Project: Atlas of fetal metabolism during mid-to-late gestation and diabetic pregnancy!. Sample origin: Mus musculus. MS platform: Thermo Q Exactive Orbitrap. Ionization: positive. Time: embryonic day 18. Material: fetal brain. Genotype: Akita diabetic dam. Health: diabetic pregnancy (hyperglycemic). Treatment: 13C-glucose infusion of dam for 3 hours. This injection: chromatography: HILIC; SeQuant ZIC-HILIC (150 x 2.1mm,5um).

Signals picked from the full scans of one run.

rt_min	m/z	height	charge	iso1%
17.66	228.885	4.8e3	-	-
17.72	336.810	1.7e4	-	-
17.72	418.755	9.6e3	-	-
17.72	536.668	7.9e3	-	-
17.72	402.781	6.2e3	-	-
17.72	192.159	4.0e3	-	-
17.78	254.864	2.0e4	-	-
17.78	332.788	1.4e4	-	-
17.78	454.724	1.2e4	-	-
17.78	292.830	7.6e3	-	-
17.78	374.775	6.7e3	-	-
17.78	456.721	6.1e3	-	-
17.78	280.844	5.1e3	-	-
17.78	256.862	5.0e3	-	-
17.78	334.787	4.6e3	-	-
17.83	212.059	4.1e4	-	-
17.83	212.174	3.0e4	-	-
17.83	234.865	2.8e4	-	-
17.83	290.831	1.8e4	-	-
17.83	356.803	1.6e4	-	-
17.83	372.777	1.4e4	-	-
17.83	438.749	1.2e4	-	-
17.83	320.836	1.2e4	-	-
17.83	236.863	1.1e4	-	-
17.83	332.841	1.0e4	-	-
17.83	520.693	9.0e3	-	-
17.83	118.053	7.1e3	-	-
17.83	440.746	6.5e3	-	-
17.83	387.962	6.4e3	-	-
17.83	252.841	6.3e3	-	-
17.89	194.877	3.3e4	-	-
17.89	250.843	3.0e4	-	-
17.89	274.858	2.3e4	-	-
17.89	316.815	1.5e4	-	-
17.89	250.897	1.1e4	-	-
17.89	212.852	1.1e4	-	-
17.89	410.818	8.2e3	-	-
17.89	358.801	8.0e3	-	-
17.89	276.856	7.3e3	-	-
17.89	294.886	7.0e3	-	-
17.89	235.903	6.9e3	-	-
17.89	212.912	6.5e3	-	-
17.89	504.719	6.2e3	-	-
17.89	371.988	5.4e3	-	-
17.95	218.891	3.8e4	1	13
17.95	152.920	3.5e4	1	13
17.95	238.891	1.8e4	-	-
17.95	174.896	1.3e4	-	-
17.95	422.775	8.9e3	-	-
17.95	316.867	7.9e3	-	-
17.95	406.800	5.9e3	-	-
17.95	282.880	4.7e3	-	-
18.01	234.870	2.7e4	-	-
18.01	300.841	1.5e4	-	-
18.01	211.957	1.2e4	-	-
18.01	394.845	1.2e4	-	-
18.01	196.878	1.1e4	-	-
18.01	222.917	9.9e3	-	-
18.01	372.863	8.4e3	-	-
18.01	200.935	7.4e3	-	-
18.01	244.925	6.3e3	-	-
18.01	306.858	4.3e3	-	-
18.01	185.153	3.7e3	-	-
18.07	142.026	3.2e4	-	-
18.07	258.884	2.2e4	-	-
18.07	156.945	2.1e4	-	-
18.07	158.922	1.3e4	-	-
18.07	234.922	1.0e4	-	-
18.07	218.042	9.0e3	-	-
18.07	350.847	6.9e3	-	-
18.07	212.941	6.3e3	-	-
18.07	260.882	6.3e3	-	-
18.07	278.912	6.1e3	-	-
18.07	454.812	5.9e3	-	-
18.07	266.907	4.8e3	-	-
18.07	322.902	4.8e3	-	-
18.07	190.957	3.6e3	-	-
18.13	209.069	6.9e4	1	9
18.13	184.920	5.5e4	-	-
18.13	202.918	4.1e4	1	13
18.13	212.179	3.6e4	-	-
18.13	178.903	2.9e4	-	-
18.13	136.946	2.8e4	-	-
18.13	289.934	1.6e4	-	-
18.13	219.929	1.4e4	-	-
18.13	242.910	1.3e4	-	-
18.13	312.899	1.2e4	-	-
18.13	356.889	1.1e4	-	-
18.13	180.904	1.1e4	-	-
18.13	235.957	9.1e3	-	-
18.13	290.917	9.1e3	-	-
18.13	212.111	8.7e3	-	-
18.13	367.911	8.1e3	-	-
18.13	312.891	6.2e3	-	-
18.13	228.006	6.0e3	-	-
18.13	138.944	5.4e3	-	-
18.13	152.924	5.2e3	-	-
18.13	174.149	4.2e3	-	-
18.13	421.321	3.7e3	-	-
18.19	212.014	4.8e4	-	-
18.19	218.895	2.7e4	-	-
18.19	284.867	1.0e4	-	-
18.19	250.891	1.0e4	-	-
18.19	390.876	8.5e3	-	-
18.19	378.872	8.4e3	-	-
18.19	308.881	6.7e3	-	-
18.19	89.071	5.2e3	-	-
18.19	240.170	4.6e3	-	-
18.19	447.346	4.1e3	-	-
18.19	160.108	4.0e3	-	-
18.19	171.053	3.9e3	-	-
18.19	138.981	3.9e3	-	-
18.19	104.043	3.6e3	-	-
18.25	438.838	8.8e3	-	-
18.31	434.867	8.2e3	-	-
18.31	212.114	8.2e3	-	-
18.31	188.092	4.1e3	-	-
18.31	200.201	3.9e3	-	-
18.37	168.946	3.4e4	-	-
18.37	144.043	6.4e3	-	-
18.37	299.305	3.8e3	-	-
18.37	180.102	3.7e3	-	-
18.37	138.066	3.7e3	-	-
18.43	212.081	1.3e4	-	-
18.43	292.907	5.0e3	-	-
18.43	220.925	4.5e3	-	-
18.43	298.921	3.9e3	-	-
18.49	228.950	8.8e3	-	-
18.49	422.863	7.1e3	-	-
18.55	128.953	7.7e4	-	-
18.55	268.893	9.6e3	-	-
18.55	206.943	7.4e3	-	-
18.55	234.917	7.3e3	-	-
18.55	180.964	4.9e3	-	-
18.55	264.933	4.2e3	-	-
18.55	161.050	4.1e3	-	-
18.61	186.944	4.9e4	-	-
18.61	218.948	1.7e4	-	-
18.61	164.930	1.0e4	-	-
18.61	212.074	8.9e3	-	-
18.61	406.887	7.4e3	-	-
18.61	262.938	6.8e3	-	-
18.61	188.941	6.7e3	-	-
18.61	296.917	4.5e3	-	-
18.61	198.007	4.3e3	-	-
18.67	226.936	1.7e4	-	-
18.67	184.961	6.9e3	-	-
18.67	223.954	6.3e3	-	-
18.67	201.973	5.0e3	-	-
18.67	206.102	4.2e3	-	-
18.73	296.051	4.6e3	-	-
18.79	140.971	2.3e4	-	-
18.79	142.948	2.0e4	-	-
18.79	104.099	4.4e3	-	-
18.79	278.927	4.2e3	-	-
18.79	191.128	3.6e3	-	-
18.85	212.176	5.2e4	-	-
18.85	202.921	3.6e4	-	-
18.85	212.015	3.4e4	-	-
18.85	250.933	4.6e3	-	-
18.85	400.881	4.3e3	-	-
18.85	358.888	3.8e3	-	-
18.85	251.993	3.6e3	-	-
18.91	212.059	4.2e4	-	-
18.91	340.915	1.6e4	-	-
18.91	171.172	5.9e3	-	-
18.91	179.010	4.5e3	-	-
18.97	219.983	3.6e4	-	-
18.97	405.198	4.2e3	-	-
19.03	217.950	7.0e3	-	-
19.03	258.156	4.6e3	-	-
19.03	220.177	3.7e3	-	-
19.09	87.045	4.0e3	-	-
19.15	212.114	8.0e3	-	-
19.15	189.123	4.0e3	-	-
19.21	212.179	4.7e4	-	-
19.21	161.999	4.4e3	-	-
19.27	296.925	2.2e4	-	-
19.27	308.090	6.7e3	-	-
19.27	187.945	6.1e3	-	-
19.27	335.906	6.0e3	-	-
19.27	116.107	4.0e3	-	-
19.27	104.082	3.8e3	-	-
19.32	212.059	3.5e4	-	-
19.38	274.959	7.6e3	-	-
19.38	306.928	5.3e3	-	-
19.38	299.956	4.9e3	-	-
19.38	184.133	4.5e3	-	-
19.44	212.128	4.9e4	-	-
19.44	118.100	6.3e3	-	-
19.44	321.912	5.7e3	-	-
19.44	174.149	5.2e3	-	-
19.44	142.123	4.5e3	-	-
19.44	288.195	4.2e3	-	-
19.44	226.097	4.2e3	-	-
19.44	240.170	3.8e3	-	-
19.50	359.921	9.4e3	-	-
19.50	437.898	6.9e3	-	-
19.50	280.983	6.2e3	-	-
19.50	171.088	4.7e3	-	-
19.56	212.012	5.0e4	-	-
19.56	212.062	4.7e4	-	-
19.56	212.117	8.7e3	-	-
19.56	240.048	6.9e3	-	-
19.56	118.073	5.8e3	-	-
19.56	299.305	4.5e3	-	-
19.56	191.027	4.0e3	-	-
19.56	169.086	4.0e3	-	-
19.56	200.951	3.6e3	-	-
19.62	195.983	3.4e4	-	-
19.62	218.984	6.7e3	-	-
19.62	275.977	6.2e3	-	-
19.62	195.005	3.8e3	-	-
19.68	143.039	1.4e5	-	-
19.68	222.946	8.3e3	-	-
19.68	102.013	7.2e3	-	-
19.68	362.897	7.0e3	-	-
19.68	124.044	4.9e3	-	-
19.74	212.074	8.1e3	-	-
19.74	212.048	5.0e3	-	-
19.74	224.941	3.8e3	-	-
19.74	397.906	3.7e3	-	-
19.79	274.943	1.7e4	-	-
19.79	216.048	1.2e4	-	-
19.79	538.838	5.5e3	-	-
19.79	216.123	3.9e3	-	-
19.79	359.947	3.6e3	-	-
19.85	162.070	1.2e4	-	-
19.85	360.901	5.1e3	-	-
19.85	180.964	4.4e3	-	-
19.85	237.001	4.1e3	-	-
19.85	370.233	3.9e3	-	-
19.91	198.962	7.4e3	-	-
19.91	232.117	4.4e3	-	-
19.97	220.177	3.9e3	-	-
20.03	124.004	7.0e3	-	-
20.03	259.962	7.0e3	-	-
20.08	319.929	4.6e3	-	-
20.08	99.056	4.5e3	-	-
20.08	164.024	4.0e3	-	-
20.14	212.103	3.0e4	-	-
20.14	297.959	2.8e4	-	-
20.14	212.053	1.5e4	-	-
20.14	100.040	4.5e3	-	-
20.14	286.201	4.1e3	-	-
20.20	177.054	4.8e3	-	-
20.20	216.159	4.5e3	-	-
20.20	206.139	3.9e3	-	-
20.20	185.153	3.8e3	-	-
20.26	419.891	4.0e3	-	-
20.26	138.066	3.6e3	-	-
20.32	277.957	1.3e4	-	-
20.32	277.969	5.2e3	-	-
20.32	415.915	4.1e3	-	-
20.38	89.108	1.2e5	-	-
20.38	212.015	4.3e4	-	-
20.38	384.904	7.2e3	-	-
20.38	257.967	6.8e3	-	-
20.38	313.954	4.5e3	-	-
20.38	447.346	4.4e3	-	-
20.44	212.179	4.3e4	-	-
20.44	274.993	3.0e4	-	-
20.44	166.064	2.2e4	-	-
20.44	233.967	1.9e4	-	-
20.44	133.097	1.7e4	-	-
20.44	178.968	1.4e4	-	-
20.44	196.967	1.3e4	-	-
20.44	199.980	1.3e4	-	-
20.44	212.073	9.2e3	-	-
20.44	207.073	3.9e3	-	-
20.44	164.128	3.8e3	-	-
20.44	171.120	3.8e3	-	-
20.50	212.126	4.4e4	-	-
20.50	212.069	6.9e3	-	-
20.50	223.050	6.7e3	-	-
20.50	223.980	6.0e3	-	-
20.50	251.993	5.4e3	-	-
20.50	240.170	4.3e3	-	-
20.50	178.993	3.8e3	-	-
20.55	212.050	1.1e4	-	-
20.55	122.970	5.6e3	-	-
20.55	167.147	5.1e3	-	-
20.55	129.091	4.9e3	-	-
20.55	143.070	4.7e3	-	-
20.61	203.006	9.7e3	-	-
20.61	201.030	3.9e3	-	-
20.66	212.173	2.8e4	-	-
20.66	325.960	1.2e4	-	-
20.66	195.974	7.1e3	-	-
20.66	171.088	5.2e3	-	-
20.66	171.053	4.5e3	-	-
20.66	104.043	3.8e3	-	-
20.72	118.073	5.3e3	-	-
20.78	180.102	4.2e3	-	-
20.84	397.906	3.9e3	-	-
20.84	204.159	3.8e3	-	-
20.90	212.179	4.5e4	-	-
20.90	341.937	5.9e3	-	-
20.95	72.081	2.9e4	-	-
20.95	263.960	6.7e3	-	-
20.95	421.321	4.3e3	-	-
20.95	162.998	4.3e3	-	-
20.95	177.054	4.2e3	-	-
20.95	195.005	4.1e3	-	-
20.95	355.946	3.8e3	-	-
20.95	169.086	3.8e3	-	-
21.01	198.001	3.6e4	-	-
21.01	337.940	8.7e3	-	-
21.01	201.123	4.8e3	-	-
21.01	192.159	4.1e3	-	-
21.01	189.123	3.9e3	-	-
21.07	212.060	5.1e4	-	-
21.07	212.015	3.3e4	-	-
21.07	76.040	2.2e4	-	-
21.07	300.922	1.2e4	-	-
21.07	128.107	5.6e3	-	-
21.07	143.011	3.9e3	-	-
21.13	212.176	5.7e4	-	-
21.13	188.175	2.9e4	-	-
21.13	251.978	2.6e4	-	-
21.13	308.217	6.8e3	-	-
21.13	90.111	6.7e3	-	-
21.13	282.925	6.1e3	-	-
21.13	196.039	5.2e3	-	-
21.13	206.102	4.7e3	-	-
21.13	277.094	4.5e3	-	-
21.13	200.950	3.6e3	-	-
21.19	143.048	1.0e4	-	-
21.19	212.111	9.6e3	-	-
21.19	118.100	5.5e3	-	-
21.19	260.943	4.9e3	-	-
21.25	212.118	8.2e3	-	-
21.31	156.003	1.4e4	-	-
21.31	205.118	3.6e3	-	-
21.36	199.996	2.4e4	-	-
21.36	294.025	7.6e3	-	-
21.36	297.948	4.8e3	-	-
21.36	415.915	4.7e3	-	-
21.36	352.937	4.2e3	-	-
21.36	99.056	3.7e3	-	-
21.42	145.019	2.0e4	-	-
21.42	277.971	4.5e3	-	-
21.42	288.195	4.5e3	-	-
21.48	250.994	4.6e4	-	-
21.48	180.003	8.9e3	-	-
21.48	375.924	7.5e3	-	-
21.48	235.977	5.2e3	-	-
21.53	119.040	1.2e5	-	-
21.53	212.064	4.1e4	-	-
21.53	124.097	2.5e4	-	-
21.53	260.997	1.2e4	-	-
21.53	437.924	9.1e3	-	-
21.53	281.970	7.1e3	-	-
21.53	118.006	6.6e3	-	-
21.53	123.007	6.5e3	-	-
21.53	359.947	4.2e3	-	-
21.53	84.081	3.7e3	-	-
21.59	139.018	1.6e5	-	-
21.59	197.017	8.9e4	-	-
21.59	273.959	5.8e4	-	-
21.59	212.130	5.1e4	-	-
21.59	163.029	1.9e4	-	-
21.59	120.024	1.6e4	-	-
21.59	419.914	9.5e3	-	-
21.59	174.013	8.9e3	-	-
21.59	180.086	7.2e3	-	-
21.59	166.049	3.9e3	-	-
21.59	400.881	3.9e3	-	-
21.59	355.946	3.6e3	-	-
21.65	174.001	3.1e4	-	-
21.65	203.993	1.1e4	-	-
21.65	155.990	8.1e3	-	-
21.65	165.070	7.4e3	-	-
21.65	96.024	4.9e3	-	-
21.65	227.062	4.7e3	-	-
21.71	199.014	5.1e3	-	-
21.71	196.118	4.7e3	-	-
21.76	284.987	7.8e3	-	-
21.82	453.902	9.7e3	-	-
21.82	82.014	6.7e3	-	-
21.82	138.070	5.5e3	-	-
21.82	258.928	5.0e3	-	-
21.88	140.997	1.9e4	-	-
21.88	403.937	1.2e4	-	-
21.88	282.972	9.7e3	-	-
21.88	308.999	4.1e3	-	-
21.94	173.017	3.6e4	-	-
21.94	219.971	8.5e3	-	-
21.94	142.052	7.3e3	-	-
21.94	188.024	5.0e3	-	-
21.94	198.016	4.6e3	-	-
21.94	216.123	4.0e3	-	-
21.99	168.044	1.5e4	-	-
21.99	319.929	4.7e3	-	-
21.99	285.199	3.8e3	-	-
22.05	220.177	4.0e3	-	-
22.05	100.040	4.0e3	-	-
22.05	180.939	3.7e3	-	-
22.11	278.927	3.9e3	-	-
22.17	212.012	5.9e4	-	-
